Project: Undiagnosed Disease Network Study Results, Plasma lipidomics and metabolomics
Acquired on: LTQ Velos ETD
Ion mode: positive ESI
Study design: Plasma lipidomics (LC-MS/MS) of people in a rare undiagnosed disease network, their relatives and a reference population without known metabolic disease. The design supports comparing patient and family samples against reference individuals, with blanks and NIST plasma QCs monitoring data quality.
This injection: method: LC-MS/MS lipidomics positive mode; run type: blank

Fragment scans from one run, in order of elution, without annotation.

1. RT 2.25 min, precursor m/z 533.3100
123.078 94
229.223 73
251.271 82
255.200 191
271.110 125
273.210 85
285.124 84
327.284 75
343.221 148
347.086 89
385.204 75
402.310 66
403.205 361
413.185 141
435.134 174
445.436 159
457.370 103
470.361 65
473.333 294
475.039 417
487.367 146
489.143 122
497.194 146
498.231 269
515.207 999
516.253 964
524.009 79
524.861 796

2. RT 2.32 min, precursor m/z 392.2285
97.088 173
99.049 238
101.134 83
111.035 110
113.059 271
115.120 141
127.138 84
131.128 68
141.056 99
149.110 71
157.071 263
169.127 62
171.177 77
242.994 56
245.187 59
262.250 96
317.192 59
320.322 252
329.225 182
330.314 58
332.149 121
341.148 89
348.376 141
357.272 306
373.418 106
374.358 692
375.208 999
384.161 69

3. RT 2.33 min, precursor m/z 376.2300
97.063 81
99.008 348
109.095 47
111.116 52
113.078 102
115.091 45
123.155 86
125.135 45
156.988 471
169.214 63
246.159 41
299.244 53
313.256 50
330.983 68
341.261 326
358.324 257
359.165 999

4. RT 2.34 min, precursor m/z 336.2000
97.091 81
99.040 60
101.109 59
113.045 46
115.089 84
121.111 40
123.069 120
130.938 64
141.154 57
164.158 71
203.981 86
222.168 85
276.234 79
285.078 66
290.109 150
294.334 54
300.232 91
301.192 99
308.284 44
318.176 999
319.115 445

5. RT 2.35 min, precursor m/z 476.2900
111.028 49
113.030 76
123.100 92
157.030 88
168.993 40
181.204 44
215.107 49
232.124 47
346.236 142
399.242 106
401.232 61
413.275 53
416.274 42
431.269 41
441.208 204
457.371 70
458.385 200
459.193 999

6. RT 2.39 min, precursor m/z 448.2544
97.101 99
99.040 146
101.023 83
109.043 113
111.020 99
113.068 135
115.056 163
123.054 152
125.021 90
127.031 59
137.068 56
141.128 83
155.092 70
157.128 114
169.062 290
187.137 72
204.080 80
318.177 240
371.159 142
381.212 89
385.274 68
388.242 55
397.210 89
403.246 53
412.351 59
413.163 251
430.274 210
431.181 999

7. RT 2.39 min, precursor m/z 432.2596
99.076 67
111.096 42
113.040 65
123.100 42
171.162 42
302.290 52
355.196 72
381.235 57
387.321 48
397.317 163
414.372 108
415.241 999

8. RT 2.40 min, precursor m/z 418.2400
97.128 79
99.046 132
109.054 50
111.138 51
113.079 76
123.056 79
137.023 62
157.050 126
169.083 48
288.051 47
341.188 132
343.313 43
355.298 107
358.123 47
373.254 109
383.185 248
399.779 56
401.327 999

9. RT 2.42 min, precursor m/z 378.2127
95.067 151
97.061 407
98.115 55
99.062 504
101.095 283
111.051 239
113.124 258
123.109 277
131.016 119
135.131 58
141.068 323
155.088 118
157.114 567
159.047 66
167.126 57
171.129 206
210.108 88
231.126 174
248.219 255
301.345 67
311.131 81
316.264 136
327.212 126
331.256 73
342.104 162
343.149 171
360.286 999
361.253 548

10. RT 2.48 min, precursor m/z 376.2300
97.048 124
99.041 424
101.030 58
109.052 49
111.131 78
113.137 126
115.060 104
123.039 96
125.108 55
155.096 43
157.021 585
167.136 44
169.073 91
171.090 48
299.191 54
301.140 89
316.261 66
325.145 52
331.178 63
340.172 45
341.184 421
357.332 51
358.442 358
359.173 999

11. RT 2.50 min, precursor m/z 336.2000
95.122 36
97.006 115
99.129 58
101.085 62
111.086 56
113.065 40
115.111 84
123.130 107
131.125 73
137.173 38
157.115 41
164.124 39
192.140 36
222.203 82
248.209 77
262.185 44
276.194 54
277.272 42
278.233 63
285.185 56
290.208 104
300.170 109
301.294 69
318.156 866
319.147 345
336.199 999

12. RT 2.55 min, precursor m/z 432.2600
111.118 45
113.101 70
157.141 49
171.084 45
302.202 67
355.162 40
381.229 48
397.316 122
415.250 999
432.265 136

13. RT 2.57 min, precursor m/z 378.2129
99.022 740
101.131 246
111.118 206
113.104 540
115.118 705
123.158 349
125.131 207
127.133 102
131.073 157
139.124 85
141.120 350
142.120 157
155.182 200
157.038 437
169.202 96
171.158 125
179.215 87
193.142 96
207.180 99
231.184 98
248.153 438
311.364 191
318.087 451
337.301 115
343.165 133
359.692 104
360.320 718
361.267 999

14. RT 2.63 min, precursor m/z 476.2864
97.065 949
99.044 999
101.059 512
113.059 775
123.041 637
124.083 292
137.058 412
193.084 657
209.079 414
233.112 322
235.092 365
263.100 276
285.050 264
293.171 310
347.160 331
355.081 339
357.148 380
363.181 380
389.232 433

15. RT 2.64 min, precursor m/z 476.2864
113.149 80
233.067 72
247.071 74
249.233 65
255.229 67
275.230 69
277.193 87
291.174 116
307.291 183
319.242 97
337.283 65
346.226 85
347.216 272
357.211 68
363.244 200
377.151 101
389.272 183
395.204 99
403.256 85
416.380 72
417.242 422
419.310 161
431.369 160
433.200 98
441.280 144
442.325 175
459.229 999
460.315 999

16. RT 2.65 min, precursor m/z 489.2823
229.170 77
255.199 59
271.191 69
275.090 62
299.272 83
313.182 80
319.227 78
327.241 64
331.325 65
343.221 62
357.201 78
359.361 105
369.220 76
375.354 54
387.269 56
389.362 107
401.346 156
407.248 115
412.296 53
415.230 55
426.266 55
429.204 288
431.213 102
443.137 81
454.224 122
471.295 641
472.362 649
480.880 999

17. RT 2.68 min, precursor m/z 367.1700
123.117 360
137.061 244
165.169 61
179.157 103
181.116 78
193.146 167
195.193 92
207.097 190
209.107 171
221.123 88
223.131 77
235.104 97
237.097 632
249.224 75
251.190 111
253.121 227
265.091 166
267.083 137
279.127 250
293.091 235
295.219 103
305.208 110
307.193 629
309.176 200
321.295 174
331.332 135
349.257 999
350.256 88

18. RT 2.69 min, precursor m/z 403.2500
123.038 62
132.886 54
136.961 86
189.029 62
249.254 63
255.241 130
269.166 56
271.056 120
273.101 95
283.029 69
289.108 57
303.219 69
313.056 60
315.204 138
321.082 104
326.173 87
329.095 230
343.096 402
345.058 92
357.248 129
358.250 88
359.051 120
361.089 84
367.214 134
368.246 60
369.302 59
385.203 999
386.266 630

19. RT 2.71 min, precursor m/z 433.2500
99.028 33
123.151 36
209.157 33
277.140 33
279.227 36
289.167 32
303.250 45
319.296 49
320.998 91
322.998 61
333.275 68
335.155 29
345.268 46
351.224 34
355.316 29
356.211 31
371.254 31
373.197 115
374.339 39
375.245 50
387.218 54
388.268 44
389.225 68
397.194 34
398.282 51
415.304 323
416.245 472
433.249 999

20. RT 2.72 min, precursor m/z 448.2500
97.091 144
99.021 190
109.081 97
113.079 150
115.128 172
123.011 125
139.048 65
141.112 87
143.105 58
153.096 74
155.094 57
157.144 85
169.047 290
187.096 84
204.109 66
243.099 68
301.157 117
318.194 344
357.177 55
371.288 157
381.233 71
385.259 83
388.177 95
397.257 68
403.294 70
413.155 222
430.222 328
431.176 999

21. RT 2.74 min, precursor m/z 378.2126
97.047 373
99.045 466
101.106 191
109.083 86
111.109 261
113.099 277
115.014 405
121.135 80
123.064 288
125.124 73
141.085 225
155.080 97
157.090 336
159.139 110
171.165 101
248.139 268
288.316 74
290.194 91
291.176 73
301.279 95
315.202 164
318.228 123
320.163 104
334.245 105
342.353 116
343.149 146
360.185 742
361.141 999

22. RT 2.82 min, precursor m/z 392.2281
97.132 142
99.042 258
101.040 91
111.014 70
113.048 261
115.136 94
123.105 138
125.025 63
127.122 68
141.039 79
149.052 73
157.059 211
167.094 67
169.150 69
171.093 53
262.221 84
280.168 68
291.070 55
320.225 67
329.157 54
332.318 96
341.319 71
347.277 54
356.303 55
357.252 226
374.180 668
375.166 956
392.224 999

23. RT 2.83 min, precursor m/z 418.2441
123.093 65
191.098 63
202.984 51
219.133 58
247.160 51
249.185 70
261.205 72
265.228 63
275.193 78
279.129 62
289.069 77
293.189 68
305.149 94
319.211 153
331.214 137
342.211 65
343.399 80
345.161 80
356.244 53
359.313 347
361.151 184
373.321 100
375.198 117
377.280 92
383.236 114
384.120 160
401.202 999
402.242 674

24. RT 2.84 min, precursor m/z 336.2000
97.126 25
99.126 34
101.098 53
109.017 23
111.099 37
113.122 24
115.112 36
123.130 84
125.060 21
137.139 52
141.107 24
168.137 21
181.200 24
204.216 26
222.202 56
248.182 46
249.163 37
276.192 54
278.241 34
285.234 21
290.179 26
292.330 23
294.264 23
300.228 31
301.234 62
318.199 499
319.176 187
336.204 999

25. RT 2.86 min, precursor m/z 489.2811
123.114 66
210.948 107
255.194 67
290.927 72
319.176 66
335.149 70
341.205 72
357.334 82
359.235 197
391.015 68
399.217 74
401.168 192
407.357 85
412.337 75
413.337 93
415.122 119
427.297 85
429.124 307
431.179 221
443.205 213
444.218 83
445.158 116
453.270 139
454.285 165
470.332 132
471.204 999
472.209 800
480.743 925

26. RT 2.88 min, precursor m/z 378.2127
84.991 140
95.127 156
97.053 500
99.043 832
101.088 438
111.141 293
113.092 478
115.096 455
117.100 113
123.036 355
125.114 107
139.126 151
141.077 421
142.183 171
143.134 108
151.179 178
155.123 302
157.032 415
169.079 102
187.134 104
231.261 168
248.159 743
311.302 103
318.254 100
342.422 203
343.255 374
360.175 831
361.132 999

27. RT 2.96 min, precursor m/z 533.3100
215.156 79
273.205 88
303.059 84
329.110 90
343.298 84
345.140 82
357.239 82
363.278 94
365.244 76
375.133 98
403.201 295
419.239 147
425.304 75
433.353 89
434.996 109
445.293 165
456.323 79
457.229 267
459.450 107
473.229 373
475.191 319
480.561 113
489.247 155
497.254 155
498.274 239
515.262 999
516.291 822
524.856 872

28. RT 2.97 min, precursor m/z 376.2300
97.109 94
99.118 328
109.068 56
111.120 66
113.036 84
115.120 62
123.101 60
125.099 45
153.110 45
157.061 529
169.080 58
246.157 46
299.175 91
301.085 40
313.210 57
316.057 48
331.237 65
341.151 365
358.267 219
359.146 999

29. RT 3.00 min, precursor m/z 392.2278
97.083 192
100.990 66
111.084 93
113.057 235
115.081 166
125.119 84
127.088 71
131.069 51
137.155 46
157.093 271
167.144 56
169.212 85
171.112 78
185.131 54
243.168 53
262.300 70
280.258 59
315.184 62
329.267 106
332.303 62
334.350 66
339.159 46
341.167 106
347.248 66
356.242 82
357.186 329
374.315 497
375.199 999

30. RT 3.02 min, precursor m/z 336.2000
97.049 104
111.133 86
113.000 140
131.116 46
137.100 51
138.026 47
141.153 55
155.201 53
157.163 62
164.215 91
171.138 53
204.170 51
205.204 46
206.165 51
222.234 182
223.272 54
248.313 103
269.148 82
272.217 63
273.158 46
276.193 144
278.255 124
279.100 48
294.197 54
300.062 145
301.129 163
318.250 999
319.198 772

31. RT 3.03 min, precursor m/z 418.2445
99.135 135
113.120 54
123.096 141
127.129 71
137.121 52
157.020 57
213.170 53
261.268 84
263.271 45
275.192 102
277.178 46
293.296 58
317.342 75
319.117 50
331.187 122
341.205 54
356.202 46
357.273 52
359.170 237
361.277 103
363.158 53
373.313 183
375.277 117
377.310 76
383.307 168
384.193 180
401.277 999
402.331 608

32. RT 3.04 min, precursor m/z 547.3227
123.155 81
169.058 116
251.080 84
341.391 92
347.288 118
359.313 106
415.213 120
417.285 551
433.349 90
447.270 107
449.222 180
459.346 172
470.275 128
471.425 143
473.336 101
485.523 92
487.234 413
489.115 303
501.320 119
503.445 230
511.272 169
512.285 294
515.483 105
517.235 82
528.711 431
529.446 999
530.320 833
538.606 122

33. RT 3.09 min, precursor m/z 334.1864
97.130 244
99.091 173
101.070 231
109.010 118
111.078 104
113.087 224
115.096 149
123.085 135
141.107 93
143.131 46
149.114 168
157.147 92
164.153 57
167.006 129
169.079 236
171.092 319
183.137 64
204.120 114
215.140 113
222.093 48
257.131 82
274.285 132
276.184 65
283.119 53
299.208 267
302.808 55
316.167 540
317.154 999

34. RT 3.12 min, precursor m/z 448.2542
97.072 117
99.055 153
101.090 55
109.079 98
111.102 76
113.093 101
115.018 198
123.037 95
137.116 107
141.150 121
157.154 152
169.095 191
187.122 53
204.158 55
229.064 55
243.129 63
318.143 253
357.228 52
371.231 82
381.156 79
385.163 82
387.322 50
397.146 104
403.054 118
413.171 327
429.319 68
430.196 140
431.161 999

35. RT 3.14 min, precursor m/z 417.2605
97.071 60
99.053 96
113.090 60
123.117 89
157.067 60
169.125 41
185.111 41
341.219 192
355.287 75
358.292 41
372.460 40
373.214 79
383.339 223
400.280 189
401.219 999

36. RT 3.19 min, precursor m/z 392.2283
97.089 175
99.101 187
101.042 76
109.036 67
111.084 91
113.093 232
115.077 107
125.107 79
127.042 94
137.120 44
141.132 46
149.083 64
153.066 60
157.134 208
167.085 58
171.078 78
181.119 47
262.097 67
279.211 59
280.176 53
329.144 115
332.287 112
333.228 46
341.233 77
347.269 63
357.158 395
374.267 550
375.154 999

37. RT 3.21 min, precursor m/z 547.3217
123.075 142
197.179 89
271.074 97
287.140 96
303.208 115
331.320 84
341.167 89
343.193 93
355.223 139
357.264 110
415.241 104
417.281 538
427.209 102
449.179 154
459.423 175
470.225 84
471.323 107
485.301 85
487.250 296
489.388 223
501.456 91
503.356 121
511.336 133
512.401 249
515.404 135
528.657 350
529.402 999
530.333 870

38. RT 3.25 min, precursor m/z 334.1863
97.080 253
99.118 58
101.065 282
111.012 132
113.136 276
115.041 242
123.062 124
131.056 71
141.153 68
149.098 148
155.104 78
157.132 177
167.125 85
169.104 230
171.158 292
183.047 80
187.062 62
204.234 57
215.212 124
225.234 62
257.309 75
271.250 58
275.085 62
299.122 110
306.292 88
316.270 563
317.131 886
334.189 999

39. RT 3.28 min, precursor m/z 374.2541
113.060 360
146.118 767
374.254 999

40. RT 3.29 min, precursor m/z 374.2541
86.089 464
113.026 222
123.113 62
146.074 980
297.178 130
329.275 48
339.187 138
356.315 164
357.164 999

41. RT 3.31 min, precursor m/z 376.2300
97.058 96
99.045 326
111.039 87
113.060 95
115.095 60
123.119 65
141.116 43
157.016 474
169.179 97
246.259 42
299.148 64
301.154 41
313.126 42
316.254 43
341.201 379
358.151 181
359.107 999

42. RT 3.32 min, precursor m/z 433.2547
95.106 53
97.088 131
99.051 184
101.137 88
111.151 79
115.104 111
123.034 147
125.059 66
127.079 52
137.151 62
139.047 66
141.150 86
157.161 185
167.148 52
183.189 55
227.186 53
229.182 53
304.244 149
357.220 79
371.259 87
374.331 129
375.260 54
383.250 63
389.287 61
399.197 299
415.246 55
416.416 407
417.218 999

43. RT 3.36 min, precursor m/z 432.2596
99.139 46
123.089 52
155.114 63
181.208 43
189.164 49
209.070 43
275.194 40
293.201 46
303.136 108
313.200 65
319.090 56
320.812 67
322.983 54
331.295 40
345.317 103
355.264 65
356.306 58
371.336 44
372.673 92
373.305 152
375.293 76
387.266 106
389.244 74
397.398 100
398.348 140
415.277 755
416.314 999

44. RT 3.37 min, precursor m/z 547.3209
327.328 73
343.214 93
357.279 61
359.301 64
374.388 75
375.273 64
403.320 61
405.168 69
416.362 68
417.287 254
427.227 80
433.332 91
435.431 59
443.331 59
449.092 91
457.248 59
459.384 105
470.365 79
473.433 80
487.310 296
489.380 164
501.353 71
503.328 116
511.657 113
512.398 281
513.225 68
529.277 999
530.324 538

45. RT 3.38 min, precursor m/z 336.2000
97.064 53
99.130 105
101.094 118
111.107 54
113.118 67
123.119 132
131.145 58
141.084 85
157.196 63
168.076 42
178.111 43
179.103 70
206.109 57
222.184 183
225.969 51
228.781 42
248.252 41
276.277 99
277.175 67
278.135 66
285.160 63
290.237 65
293.285 44
294.210 89
300.171 137
301.178 142
318.290 999
319.191 457

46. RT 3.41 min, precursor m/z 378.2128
95.059 120
99.064 637
101.138 91
111.104 298
115.139 477
123.143 244
137.103 137
139.121 129
141.108 198
142.116 143
151.049 104
155.127 173
157.136 343
171.136 81
231.141 79
248.147 313
256.883 86
285.141 73
295.202 71
315.379 70
318.251 94
320.167 110
333.303 69
343.222 136
360.333 542
361.219 957
363.157 71
378.209 999

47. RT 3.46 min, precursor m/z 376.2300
97.062 129
99.053 386
101.131 45
109.087 79
111.058 48
113.081 103
115.026 62
123.113 49
125.051 44
140.991 54
157.021 467
169.133 82
171.133 43
299.134 52
301.113 46
313.073 41
316.010 54
341.207 382
358.366 251
359.181 999

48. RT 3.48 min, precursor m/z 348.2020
97.123 71
99.052 50
101.117 91
110.981 46
113.101 112
115.073 84
123.152 81
139.156 57
156.980 71
169.161 76
171.102 54
183.168 42
229.165 65
248.204 50
256.917 55
260.279 42
271.165 86
273.075 53
274.270 46
285.214 96
290.171 69
297.161 62
303.216 78
312.130 86
313.198 436
320.200 51
330.228 500
331.153 999

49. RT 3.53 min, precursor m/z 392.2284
97.073 191
99.070 312
101.106 122
111.107 118
115.064 119
123.064 154
131.131 56
139.103 61
141.150 55
149.132 94
157.009 314
169.084 65
171.108 80
195.103 61
229.170 61
262.223 112
279.222 61
315.283 63
325.230 62
329.266 76
332.368 95
333.214 57
334.253 54
341.185 72
357.135 417
373.276 72
374.362 846
375.213 999

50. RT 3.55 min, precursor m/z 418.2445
127.163 48
271.190 43
273.060 43
275.060 81
289.216 47
319.236 54
331.334 53
342.136 43
359.218 119
361.262 125
373.294 83
374.376 51
375.197 84
377.387 55
383.265 72
384.329 111
401.202 999
402.205 447

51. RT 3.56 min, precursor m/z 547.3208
123.078 105
245.141 105
255.143 114
267.126 130
319.175 180
341.158 106
357.179 113
405.258 127
415.179 124
417.254 626
427.262 197
445.035 123
449.178 231
453.305 115
459.267 227
471.346 128
473.368 107
485.363 123
487.175 486
489.118 313
501.306 177
503.299 198
511.656 101
512.366 259
515.304 123
528.725 403
529.382 999
530.156 968
